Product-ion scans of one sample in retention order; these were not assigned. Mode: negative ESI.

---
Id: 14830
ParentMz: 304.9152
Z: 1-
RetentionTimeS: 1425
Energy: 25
peakList:
  174.956: 1000
  146.961: 163
  304.916: 33

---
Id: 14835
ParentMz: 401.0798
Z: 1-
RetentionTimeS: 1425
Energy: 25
peakList:
  112.985: 1000
  331.109: 938
  357.090: 716
  313.100: 437
  248.905: 380
  264.937: 379
  264.874: 335
  174.956: 266
  333.002: 210
  131.874: 201
  238.301: 191
  153.009: 186
  180.972: 182
  119.142: 171

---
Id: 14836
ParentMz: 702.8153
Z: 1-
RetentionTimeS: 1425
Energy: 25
peakList:
  304.915: 1000
  112.985: 780
  294.885: 701
  278.914: 660
  227.868: 408
  174.955: 374
  398.990: 317

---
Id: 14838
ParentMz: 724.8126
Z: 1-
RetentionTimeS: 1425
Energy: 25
peakList:
  112.985: 1000
  304.916: 431
  174.957: 310
  570.859: 269
  549.472: 251

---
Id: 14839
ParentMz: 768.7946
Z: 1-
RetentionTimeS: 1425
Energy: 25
peakList:
  304.915: 1000
  564.834: 654
  434.875: 535
  112.985: 508
  174.955: 316
  83.038: 309
  216.102: 274
  105.133: 268
  270.949: 266

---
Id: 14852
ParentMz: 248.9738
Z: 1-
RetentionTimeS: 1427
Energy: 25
peakList:
  248.974: 1000
  112.985: 935
  180.912: 308
  180.924: 100
  198.924: 32
  213.993: 28
  136.931: 21
  180.973: 19

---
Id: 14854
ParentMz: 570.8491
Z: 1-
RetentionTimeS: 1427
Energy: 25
peakList:
  304.915: 1000
  434.874: 322
  174.956: 312
  214.248: 142
  286.984: 41

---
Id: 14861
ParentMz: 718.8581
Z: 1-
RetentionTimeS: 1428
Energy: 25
peakList:
  174.956: 1000
  242.944: 1000
  112.985: 865
  446.847: 613
  378.861: 549
  310.932: 535
  102.956: 526
  514.839: 341
  559.603: 323
  232.042: 304
  214.262: 303
  236.027: 290
  79.000: 247

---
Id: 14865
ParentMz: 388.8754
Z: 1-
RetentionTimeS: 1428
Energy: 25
peakList:
  174.956: 1000
  214.085: 174
  146.961: 124
  252.910: 103
  214.106: 91
  301.943: 89
  170.109: 77
  220.043: 54

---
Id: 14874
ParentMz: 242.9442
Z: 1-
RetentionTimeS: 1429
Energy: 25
peakList:
  174.956: 1000
  146.961: 248

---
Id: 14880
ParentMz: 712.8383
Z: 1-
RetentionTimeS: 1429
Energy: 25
peakList:
  304.915: 1000
  372.904: 169
  174.955: 159
  112.985: 125
  216.038: 115
  249.148: 71
  440.829: 66
  242.944: 63
  492.289: 59
  228.768: 56
  302.952: 55

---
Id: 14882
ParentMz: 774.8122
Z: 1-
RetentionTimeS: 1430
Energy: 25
peakList:
  434.874: 1000
  304.914: 857
  174.956: 448
  112.985: 445
  215.203: 401
  425.946: 222
  160.802: 213
  668.921: 212
  600.452: 195
  78.112: 189
  204.085: 177
  162.114: 173

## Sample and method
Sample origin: Homo sapiens
Acquired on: ABI Sciex 6600 TripleTOF
This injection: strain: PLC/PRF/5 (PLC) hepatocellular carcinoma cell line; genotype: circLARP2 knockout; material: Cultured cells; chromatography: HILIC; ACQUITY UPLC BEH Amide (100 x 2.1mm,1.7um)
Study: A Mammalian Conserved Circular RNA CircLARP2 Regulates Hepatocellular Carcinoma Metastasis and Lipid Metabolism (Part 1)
